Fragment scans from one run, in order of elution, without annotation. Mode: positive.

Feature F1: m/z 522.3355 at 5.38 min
124.9376 4
291.0778 21
347.1408 39
403.2040 100
459.2664 46

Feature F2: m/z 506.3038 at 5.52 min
255.0789 14
275.0463 11
331.1096 39
371.1627 3
387.1723 100
405.1819 11
443.2345 24
461.2447 22

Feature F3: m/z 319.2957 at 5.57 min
95.0856 4
113.0598 18
114.0629 9
175.1482 5
210.1853 16
225.1847 4
242.2117 100
255.2432 9

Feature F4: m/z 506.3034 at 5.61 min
255.0786 16
275.0472 8
331.1096 35
387.1723 100
405.1819 10
443.2351 26
461.2451 24

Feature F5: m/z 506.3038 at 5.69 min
186.1486 4
255.0779 14
275.0470 6
331.1096 34
387.1726 100
405.1830 9
443.2349 25
461.2444 23

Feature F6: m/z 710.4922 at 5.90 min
367.1106 5
423.1731 15
479.2352 30
497.2469 3
535.2966 40
553.3040 3
591.3604 42
647.4230 100
665.4349 4

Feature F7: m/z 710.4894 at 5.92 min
367.1095 5
423.1727 16
479.2353 28
497.2445 5
535.2973 38
553.3119 6
591.3608 43
609.3698 4
647.4231 100
665.4323 5

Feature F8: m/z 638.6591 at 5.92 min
158.1538 5
281.2978 4
282.2794 14
283.2629 10
309.3260 29
310.3105 100
311.2939 8
327.3376 21
565.5652 8
593.5986 17

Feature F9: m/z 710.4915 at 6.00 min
367.1102 6
383.1392 4
423.1719 15
439.2043 4
479.2348 31
497.2457 14
535.2971 33
553.3070 10
591.3602 68
609.3707 9
647.4233 100
665.4324 9

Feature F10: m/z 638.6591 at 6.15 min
102.1280 3
282.2791 6
299.3039 3
309.3271 34
310.3105 100
327.3371 26
565.5682 4
593.5975 26

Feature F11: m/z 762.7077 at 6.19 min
91.0579 3
109.1014 5
154.1227 46
172.1333 100
418.3675 9
436.3774 12

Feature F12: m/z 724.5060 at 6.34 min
327.0790 3
339.0796 4
381.1266 11
383.1432 5
395.1420 8
437.1881 31
439.2041 9
451.2042 5
493.2506 60
495.2672 18
549.2225 4
549.3128 91
551.3287 9
605.3758 69
607.3923 7
623.3863 6
661.4387 100
679.4492 64

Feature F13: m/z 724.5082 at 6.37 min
327.0801 4
339.0769 7
381.1246 12
383.1408 9
395.1418 8
437.1874 40
439.2031 14
451.2028 5
493.2504 68
495.2677 21
545.9868 4
549.3132 100
551.3317 6
605.3760 79
607.3950 4
647.4230 9
661.4378 86
679.4518 54

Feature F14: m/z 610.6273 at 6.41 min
187.1480 3
281.2954 31
282.2793 96
299.3061 23
309.3266 31
310.3106 100
327.3372 23
565.5670 38

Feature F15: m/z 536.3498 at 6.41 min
91.0574 15
167.0558 10
225.0429 9
251.0471 9
263.0464 22
285.0091 11
299.0615 39
305.0941 42
307.1089 12
319.1087 9
355.0695 13
361.1566 73
363.1732 13
403.2046 11
417.2192 100
459.2663 39
473.2819 41
491.2917 35

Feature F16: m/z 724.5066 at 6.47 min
327.0769 14
381.1241 10
383.1406 40
437.1880 20
439.2030 52
455.1974 17
493.2503 24
495.2652 28
511.2608 88
549.3143 10
551.3289 6
567.3239 67
607.3932 6
623.3859 100
623.4893 5
661.4389 5
679.4482 81
724.5103 5

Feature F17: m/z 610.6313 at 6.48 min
187.1482 16
188.1517 9
204.1745 5
210.1857 3
281.2953 29
282.2792 100
299.3058 22
309.3265 29
310.3105 96
327.3374 17
469.4250 4
565.5668 33

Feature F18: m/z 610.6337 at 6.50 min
110.0963 3
131.0857 4
145.1011 4
187.1481 21
188.1516 13
204.1750 7
205.1783 5
210.1852 8
281.2953 31
282.2793 100
299.3058 24
309.3266 32
310.3105 90
327.3371 23
469.4233 5
501.4489 4
565.5670 41

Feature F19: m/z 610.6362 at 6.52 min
131.0857 4
145.1016 4
187.1482 23
188.1515 14
204.1748 8
205.1783 4
210.1849 7
281.2953 30
282.2793 100
299.3057 18
309.3267 26
310.3106 96
327.3375 17
469.4248 4
501.4474 4
565.5673 32

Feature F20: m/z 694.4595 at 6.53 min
355.2627 7
369.0889 73
394.1507 7
398.2197 6
425.1510 56
450.4762 7
481.2153 72
537.2760 100
593.3383 84
612.7302 7
649.4000 37
669.8276 7

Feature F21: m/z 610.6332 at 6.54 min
110.0963 4
145.1014 4
187.1481 21
188.1516 11
204.1747 7
205.1786 4
210.1855 5
281.2952 32
282.2794 100
299.3061 22
309.3267 28
310.3105 96
327.3371 22
469.4232 4
501.4504 4
565.5668 45

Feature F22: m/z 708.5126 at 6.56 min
327.0772 13
383.1414 30
439.2036 58
495.2662 100
551.3282 43
607.3919 46
663.4536 33

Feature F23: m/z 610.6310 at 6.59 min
187.1481 13
188.1515 9
204.1746 5
281.2957 36
282.2793 98
299.3060 28
309.3268 36
310.3106 100
327.3372 24
469.4246 4
501.4498 3
565.5667 52

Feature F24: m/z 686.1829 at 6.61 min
91.0575 32
167.0557 5
223.0638 44
225.0431 44
227.0226 9
268.9790 6
281.0507 11
283.0310 9
285.0099 30
297.0828 13
299.0620 100
303.0215 5
355.0701 80
359.0293 13
371.1019 11
373.0804 9
429.0891 12

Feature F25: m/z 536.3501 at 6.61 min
149.0448 4
167.0555 4
251.0470 8
263.0473 12
299.0619 19
305.0941 34
307.1090 8
319.1105 9
344.9776 5
361.1564 60
363.1711 9
417.2193 100
435.2293 7
459.2641 15
473.2816 39
491.2930 43

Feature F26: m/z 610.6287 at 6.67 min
187.1482 11
188.1517 4
281.2951 33
282.2792 100
299.3060 24
309.3266 29
310.3106 94
327.3369 20
565.5665 46

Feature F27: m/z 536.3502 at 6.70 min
91.8871 5
149.0452 7
167.0555 11
251.0474 6
263.0465 18
281.0522 4
299.0619 32
305.0941 35
307.1096 11
319.1084 9
361.1564 59
363.1724 9
415.0388 4
417.2195 100
435.2280 5
459.2660 14
473.2825 45
491.2922 35

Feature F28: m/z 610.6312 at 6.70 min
187.1485 6
188.1519 4
281.2952 33
282.2793 100
299.3056 23
309.3264 29
310.3105 92
327.3370 21
565.5669 54

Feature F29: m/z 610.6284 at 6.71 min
187.1483 6
188.1523 3
281.2954 35
282.2792 100
299.3060 31
309.3269 34
310.3105 96
327.3370 28
565.5668 66

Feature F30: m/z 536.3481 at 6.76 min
91.0575 5
149.0449 3
167.0552 9
251.0464 7
263.0477 13
299.0615 20
305.0938 26
307.1100 9
319.1097 8
361.1565 50
363.1718 11
415.0389 5
417.2197 100
459.2653 10
473.2814 46
491.2930 52

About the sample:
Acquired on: Q Exactive
Study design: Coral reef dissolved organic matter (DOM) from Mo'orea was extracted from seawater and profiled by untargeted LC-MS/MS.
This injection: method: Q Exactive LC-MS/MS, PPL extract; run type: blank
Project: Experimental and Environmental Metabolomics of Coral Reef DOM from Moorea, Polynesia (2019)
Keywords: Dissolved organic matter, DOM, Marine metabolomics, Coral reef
